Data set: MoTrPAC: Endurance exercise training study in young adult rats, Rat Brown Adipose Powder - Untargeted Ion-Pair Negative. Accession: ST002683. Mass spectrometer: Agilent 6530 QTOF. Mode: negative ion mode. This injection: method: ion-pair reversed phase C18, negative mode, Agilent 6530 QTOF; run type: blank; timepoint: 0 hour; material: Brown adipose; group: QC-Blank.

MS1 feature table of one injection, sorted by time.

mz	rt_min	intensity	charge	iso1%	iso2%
484.972	3.24	2.3e3	-	-	-
446.905	3.24	1.8e3	-	-	-
474.855	3.24	1.7e3	-	-	-
638.884	3.24	1.7e3	-	-	-
460.945	3.24	1.7e3	-	-	-
465.875	3.24	1.5e3	-	-	-
692.916	3.26	2.4e3	-	-	-
694.911	3.26	2.1e3	-	-	-
530.911	3.26	2.1e3	-	-	-
414.929	3.26	1.8e3	-	-	-
728.853	3.26	1.5e3	-	-	-
372.888	3.28	1.8e3	-	-	-
542.941	3.28	1.8e3	-	-	-
466.969	3.28	1.6e3	-	-	-
464.988	3.28	1.5e3	-	-	-
730.829	3.28	1.5e3	-	-	-
258.990	3.29	2.4e3	-	-	-
614.915	3.29	2.3e3	-	-	-
448.911	3.29	1.7e3	-	-	-
456.930	3.31	1.9e3	-	-	-
565.892	3.31	1.8e3	-	-	-
700.925	3.31	1.8e3	-	-	-
507.926	3.31	1.8e3	-	-	-
747.858	3.31	1.6e3	-	-	-
586.931	3.31	1.5e3	-	-	-
655.967	3.31	1.5e3	-	-	-
522.972	3.33	2.7e3	-	-	-
594.935	3.33	2.5e3	-	-	-
732.932	3.33	2.3e3	-	-	-
705.882	3.33	2.0e3	-	-	-
660.933	3.33	1.9e3	-	-	-
716.937	3.33	1.8e3	-	-	-
635.936	3.33	1.8e3	-	-	-
630.870	3.33	1.8e3	-	-	-
631.955	3.33	1.7e3	-	-	-
371.887	3.33	1.6e3	-	-	-
358.959	3.33	1.6e3	-	-	-
517.963	3.34	2.5e3	-	-	-
530.920	3.34	2.2e3	-	-	-
578.921	3.34	2.2e3	-	-	-
458.969	3.34	1.8e3	-	-	-
532.977	3.34	1.7e3	-	-	-
524.975	3.34	1.7e3	-	-	-
673.942	3.34	1.5e3	-	-	-
776.896	3.36	1.7e3	-	-	-
536.911	3.38	2.8e3	-	-	-
612.907	3.38	2.3e3	-	-	-
729.891	3.38	2.1e3	-	-	-
382.986	3.38	1.6e3	-	-	-
538.922	3.38	1.5e3	-	-	-
283.265	3.38	1.5e3	-	-	-
625.862	3.38	1.5e3	-	-	-
710.884	3.39	1.7e3	-	-	-
425.923	3.39	1.6e3	-	-	-
616.929	3.41	3.2e3	-	-	-
376.920	3.41	2.2e3	-	-	-
693.923	3.41	2.0e3	-	-	-
458.926	3.41	2.0e3	-	-	-
647.893	3.41	1.7e3	-	-	-
460.951	3.41	1.7e3	-	-	-
255.233	3.41	1.7e3	-	-	-
591.938	3.41	1.5e3	-	-	-
676.941	3.41	1.5e3	-	-	-
547.874	3.41	1.5e3	-	-	-
370.921	3.43	3.2e3	-	-	-
227.920	3.43	2.1e3	-	-	-
652.904	3.43	1.9e3	-	-	-
392.857	3.43	1.9e3	-	-	-
507.865	3.43	1.8e3	-	-	-
284.991	3.43	1.6e3	-	-	-
665.853	3.43	1.5e3	-	-	-
474.859	3.44	1.9e3	-	-	-
605.799	3.44	1.9e3	-	-	-
212.917	3.44	1.7e3	-	-	-
649.886	3.44	1.6e3	-	-	-
454.901	3.44	1.5e3	-	-	-
470.876	3.46	1.8e3	-	-	-
520.947	3.46	1.7e3	-	-	-
420.935	3.46	1.6e3	-	-	-
453.913	3.46	1.5e3	-	-	-
492.945	3.48	4.2e3	-	-	-
514.951	3.48	1.7e3	-	-	-
512.939	3.48	1.7e3	-	-	-
390.964	3.48	1.6e3	-	-	-
634.881	3.49	1.8e3	-	-	-
538.912	3.49	1.6e3	-	-	-
573.965	3.51	2.3e3	-	-	-
402.970	3.51	1.9e3	-	-	-
560.938	3.51	1.8e3	-	-	-
682.950	3.51	1.5e3	-	-	-
202.988	3.53	2.5e3	-	-	-
565.888	3.53	1.7e3	-	-	-
710.896	3.53	1.7e3	-	-	-
468.890	3.56	2.3e3	-	-	-
632.885	3.56	1.5e3	-	-	-
530.912	3.58	2.0e3	-	-	-
571.912	3.58	1.9e3	-	-	-
601.816	3.58	1.7e3	-	-	-
542.959	3.58	1.7e3	-	-	-
389.934	3.59	1.9e3	-	-	-
623.882	3.59	1.8e3	-	-	-
599.964	3.59	1.6e3	-	-	-
831.861	3.59	1.5e3	-	-	-
587.937	3.61	1.9e3	-	-	-
572.844	3.61	1.9e3	-	-	-
665.856	3.61	1.8e3	-	-	-
631.877	3.61	1.6e3	-	-	-
653.914	3.61	1.6e3	-	-	-
654.844	3.61	1.6e3	-	-	-
225.924	3.61	1.6e3	-	-	-
615.956	3.63	2.3e3	-	-	-
656.946	3.63	2.1e3	1	66	-
574.846	3.63	2.0e3	-	-	-
575.946	3.63	2.0e3	-	-	-
585.840	3.63	1.6e3	-	-	-
708.874	3.63	1.6e3	-	-	-
573.893	3.63	1.5e3	-	-	-
614.916	3.64	2.0e3	-	-	-
557.972	3.64	2.0e3	-	-	-
492.830	3.64	1.9e3	-	-	-
546.986	3.64	1.6e3	-	-	-
635.944	3.64	1.6e3	-	-	-
667.861	3.64	1.6e3	-	-	-
409.960	3.64	1.6e3	-	-	-
410.829	3.64	1.5e3	-	-	-
452.918	3.66	2.9e3	-	-	-
540.969	3.66	2.3e3	-	-	-
630.872	3.66	1.8e3	-	-	-
676.932	3.66	1.8e3	-	-	-
408.833	3.66	1.7e3	-	-	-
283.264	3.66	1.6e3	-	-	-
776.900	3.66	1.5e3	-	-	-
631.947	3.68	2.2e3	-	-	-
675.950	3.68	1.9e3	-	-	-
629.925	3.68	1.8e3	-	-	-
689.901	3.68	1.7e3	-	-	-
700.927	3.68	1.7e3	-	-	-
578.925	3.69	1.9e3	-	-	-
233.870	3.69	1.8e3	-	-	-
769.910	3.69	1.7e3	-	-	-
114.935	3.69	1.6e3	-	-	-
449.975	3.69	1.6e3	-	-	-
536.919	3.71	2.1e3	-	-	-
331.034	3.73	2.6e3	-	-	-
103.921	3.73	2.1e3	-	-	-
413.037	3.73	2.0e3	-	-	-
61.989	3.73	1.8e3	-	-	-
116.972	3.73	1.7e3	-	-	-
506.996	3.73	1.6e3	-	-	-
249.031	3.74	2.7e3	-	-	-
325.115	3.74	2.7e3	-	-	-
431.009	3.74	2.4e3	-	-	-
267.003	3.74	1.9e3	-	-	-
407.020	3.74	1.6e3	-	-	-
442.967	3.76	1.5e3	-	-	-
263.995	3.78	2.3e3	-	-	-
414.925	3.78	1.9e3	-	-	-
455.026	3.78	1.5e3	-	-	-
734.911	3.81	1.7e3	-	-	-
408.836	3.81	1.6e3	-	-	-
416.934	3.83	1.9e3	-	-	-
468.884	3.83	1.9e3	-	-	-
716.920	3.83	1.8e3	-	-	-
550.958	3.83	1.5e3	-	-	-
632.880	3.84	2.3e3	-	-	-
774.923	3.84	2.0e3	-	-	-
514.953	3.84	1.8e3	-	-	-
601.820	3.84	1.7e3	-	-	-
702.916	3.84	1.6e3	-	-	-
774.913	3.86	1.8e3	-	-	-
622.973	3.86	1.7e3	-	-	-
591.940	3.86	1.5e3	-	-	-
628.919	3.86	1.5e3	-	-	-
705.888	3.88	2.1e3	-	-	-
484.906	3.88	2.0e3	-	-	-
378.904	3.88	2.0e3	-	-	-
546.872	3.88	1.7e3	-	-	-
471.938	3.89	2.4e3	-	-	-
647.897	3.89	2.0e3	-	-	-
553.941	3.89	2.0e3	-	-	-
574.831	3.89	1.6e3	-	-	-
374.892	3.89	1.5e3	-	-	-
589.857	3.91	1.9e3	-	-	-
629.921	3.91	1.8e3	-	-	-
210.927	3.91	1.7e3	-	-	-
100.934	3.91	1.5e3	-	-	-
134.895	3.93	2.9e3	-	-	-
552.891	3.93	2.4e3	-	-	-
628.867	3.93	1.8e3	-	-	-
634.939	3.94	1.9e3	-	-	-
771.900	3.94	1.6e3	-	-	-
423.866	3.96	1.9e3	-	-	-
565.891	3.96	1.9e3	-	-	-
268.939	3.96	1.9e3	-	-	-
756.945	3.96	1.6e3	-	-	-
358.966	3.96	1.5e3	-	-	-
478.889	3.96	1.5e3	-	-	-
300.009	3.98	1.6e3	-	-	-
545.014	3.98	1.5e3	-	-	-
692.914	3.99	2.2e3	-	-	-
629.877	3.99	1.7e3	-	-	-
527.902	3.99	1.7e3	-	-	-
750.925	3.99	1.7e3	-	-	-
533.954	4.01	1.8e3	-	-	-
676.939	4.01	1.5e3	-	-	-
436.952	4.03	2.2e3	-	-	-
693.925	4.03	1.9e3	-	-	-
667.852	4.03	1.6e3	-	-	-
660.934	4.03	1.6e3	-	-	-
593.952	4.04	3.5e3	-	-	-
656.957	4.04	2.4e3	-	-	-
628.876	4.04	2.2e3	-	-	-
710.876	4.04	2.0e3	-	-	-
527.818	4.04	1.9e3	-	-	-
370.917	4.04	1.9e3	-	-	-
374.924	4.04	1.9e3	-	-	-
230.871	4.04	1.6e3	-	-	-
592.930	4.06	2.8e3	-	-	-
571.915	4.06	2.1e3	-	-	-
512.943	4.06	2.0e3	-	-	-
594.939	4.06	2.0e3	-	-	-
433.938	4.06	1.9e3	-	-	-
432.951	4.06	1.8e3	-	-	-
708.876	4.06	1.8e3	-	-	-
769.912	4.06	1.7e3	-	-	-
489.900	4.06	1.6e3	-	-	-
485.896	4.06	1.6e3	-	-	-
811.904	4.06	1.5e3	-	-	-
573.957	4.08	2.1e3	-	-	-
652.911	4.08	1.8e3	-	-	-
744.922	4.08	1.6e3	-	-	-
787.895	4.08	1.6e3	-	-	-
656.842	4.08	1.6e3	-	-	-
585.843	4.09	2.2e3	-	-	-
489.906	4.09	2.0e3	-	-	-
238.969	4.09	1.9e3	-	-	-
470.879	4.09	1.6e3	-	-	-
731.893	4.09	1.6e3	-	-	-
613.919	4.11	2.5e3	-	-	-
425.863	4.11	2.4e3	-	-	-
446.908	4.11	2.0e3	-	-	-
614.920	4.11	1.9e3	-	-	-
734.905	4.11	1.9e3	-	-	-
613.982	4.11	1.8e3	-	-	-
635.941	4.11	1.7e3	-	-	-
205.846	4.11	1.7e3	-	-	-
514.952	4.11	1.6e3	-	-	-
668.926	4.11	1.6e3	-	-	-
689.906	4.13	2.5e3	-	-	-
705.885	4.13	2.5e3	1	56	-
589.860	4.13	1.8e3	-	-	-
483.888	4.13	1.7e3	-	-	-
574.832	4.13	1.7e3	-	-	-
774.922	4.13	1.6e3	-	-	-
556.868	4.14	2.4e3	-	-	-
572.839	4.14	2.2e3	-	-	-
710.892	4.14	2.1e3	-	-	-
372.888	4.14	2.1e3	-	-	-
567.887	4.14	1.9e3	-	-	-
533.941	4.14	1.9e3	-	-	-
270.943	4.14	1.8e3	-	-	-
565.885	4.14	1.8e3	-	-	-
536.912	4.14	1.8e3	-	-	-
716.942	4.14	1.6e3	-	-	-
654.840	4.14	1.5e3	-	-	-
650.927	4.16	2.7e3	-	-	-
202.988	4.16	2.4e3	-	-	-
560.890	4.16	2.3e3	-	-	-
729.900	4.16	2.2e3	-	-	-
475.970	4.16	1.8e3	-	-	-
591.938	4.16	1.5e3	-	-	-
423.828	4.16	1.5e3	-	-	-
552.885	4.18	2.5e3	-	-	-
513.945	4.18	1.9e3	-	-	-
540.972	4.18	1.6e3	-	-	-
387.027	4.18	1.6e3	-	-	-
443.896	4.19	2.3e3	-	-	-
612.912	4.19	2.2e3	-	-	-
616.932	4.19	2.2e3	-	-	-
605.801	4.19	2.1e3	-	-	-
472.966	4.19	2.1e3	-	-	-
629.911	4.19	2.0e3	-	-	-
428.931	4.19	1.8e3	-	-	-
432.946	4.19	1.6e3	-	-	-
570.907	4.19	1.5e3	-	-	-
251.975	4.21	3.5e3	-	-	-
625.876	4.21	2.6e3	-	-	-
814.931	4.21	1.9e3	-	-	-
636.883	4.21	1.8e3	-	-	-
683.826	4.21	1.8e3	-	-	-
653.918	4.21	1.7e3	-	-	-
594.939	4.21	1.7e3	-	-	-
372.917	4.21	1.6e3	-	-	-
698.933	4.21	1.6e3	-	-	-
502.831	4.21	1.6e3	-	-	-
558.963	4.23	3.3e3	-	-	-
210.923	4.23	2.0e3	-	-	-
693.927	4.23	1.8e3	-	-	-
609.914	4.23	1.8e3	-	-	-
526.906	4.23	1.7e3	-	-	-
601.820	4.23	1.6e3	-	-	-
395.958	4.23	1.6e3	-	-	-
749.852	4.23	1.6e3	-	-	-
483.894	4.23	1.5e3	-	-	-
465.917	4.24	2.1e3	-	-	-
571.909	4.24	2.0e3	-	-	-
647.896	4.24	1.8e3	-	-	-
448.914	4.24	1.7e3	-	-	-
527.912	4.24	1.7e3	-	-	-
734.919	4.26	2.1e3	-	-	-
325.849	4.26	1.8e3	-	-	-
375.996	4.26	1.6e3	-	-	-
430.950	4.28	2.0e3	-	-	-
662.922	4.28	1.8e3	-	-	-
667.926	4.28	1.7e3	-	-	-
632.883	4.28	1.7e3	-	-	-
478.887	4.28	1.5e3	-	-	-
707.887	4.29	2.1e3	1	68	-
234.012	4.31	2.6e3	-	-	-
655.968	4.31	1.7e3	-	-	-
374.891	4.33	1.8e3	-	-	-
633.951	4.33	1.8e3	-	-	-
591.944	4.33	1.6e3	-	-	-
376.923	4.33	1.5e3	-	-	-
390.998	4.33	1.5e3	-	-	-
371.893	4.34	2.0e3	-	-	-
678.822	4.34	1.5e3	-	-	-
103.921	4.36	1.8e3	-	-	-
238.970	4.36	1.7e3	-	-	-
690.919	4.37	1.5e3	-	-	-
705.886	4.39	2.4e3	-	-	-
665.864	4.39	1.9e3	-	-	-
732.930	4.39	1.8e3	-	-	-
747.867	4.41	2.2e3	-	-	-
678.813	4.41	1.9e3	-	-	-
489.898	4.41	1.9e3	-	-	-
428.932	4.41	1.8e3	-	-	-
408.831	4.41	1.8e3	-	-	-
287.776	4.41	1.7e3	-	-	-
414.928	4.41	1.6e3	-	-	-
255.233	4.41	1.6e3	-	-	-
720.976	4.41	1.5e3	-	-	-
432.950	4.41	1.5e3	-	-	-
674.944	4.42	1.9e3	-	-	-
652.918	4.42	1.9e3	-	-	-
568.926	4.42	1.8e3	-	-	-
663.860	4.42	1.8e3	-	-	-
722.884	4.42	1.7e3	-	-	-
575.947	4.42	1.7e3	-	-	-
683.825	4.42	1.5e3	-	-	-
475.970	4.42	1.5e3	-	-	-
571.909	4.44	1.8e3	-	-	-
634.949	4.44	1.7e3	-	-	-
474.858	4.46	1.7e3	-	-	-
468.885	4.46	1.7e3	-	-	-
536.911	4.46	1.7e3	-	-	-
407.854	4.47	1.9e3	-	-	-
408.837	4.47	1.8e3	-	-	-
666.856	4.47	1.7e3	-	-	-
485.884	4.47	1.6e3	-	-	-
667.928	4.47	1.6e3	-	-	-
607.904	4.49	3.0e3	-	-	-
448.920	4.49	2.5e3	-	-	-
532.980	4.49	2.1e3	-	-	-
628.872	4.49	1.7e3	-	-	-
372.887	4.49	1.6e3	-	-	-
587.869	4.49	1.6e3	-	-	-
412.933	4.51	3.9e3	-	-	-
562.885	4.51	2.5e3	-	-	-
692.916	4.51	2.0e3	-	-	-
489.906	4.51	1.9e3	-	-	-
580.922	4.51	1.8e3	-	-	-
550.880	4.51	1.8e3	-	-	-
675.951	4.51	1.8e3	-	-	-
611.924	4.52	4.0e3	-	-	-
390.965	4.52	2.5e3	-	-	-
583.854	4.52	2.4e3	-	-	-
507.866	4.52	2.1e3	-	-	-
656.838	4.52	2.0e3	-	-	-
585.844	4.52	1.7e3	-	-	-
624.879	4.52	1.6e3	-	-	-
635.942	4.52	1.5e3	-	-	-
578.867	4.54	2.4e3	-	-	-
650.926	4.54	2.4e3	-	-	-
472.864	4.54	2.1e3	-	-	-
547.869	4.54	2.0e3	-	-	-
414.924	4.54	1.9e3	-	-	-
389.934	4.54	1.9e3	-	-	-
647.881	4.54	1.9e3	-	-	-
205.846	4.54	1.9e3	-	-	-
578.935	4.54	1.9e3	-	-	-
533.934	4.54	1.6e3	-	-	-
634.881	4.54	1.5e3	-	-	-
640.966	4.54	1.5e3	-	-	-
678.823	4.56	2.1e3	-	-	-
490.834	4.56	2.0e3	-	-	-
787.893	4.56	1.8e3	-	-	-
638.878	4.56	1.7e3	-	-	-
681.826	4.56	1.7e3	-	-	-
648.825	4.56	1.7e3	-	-	-
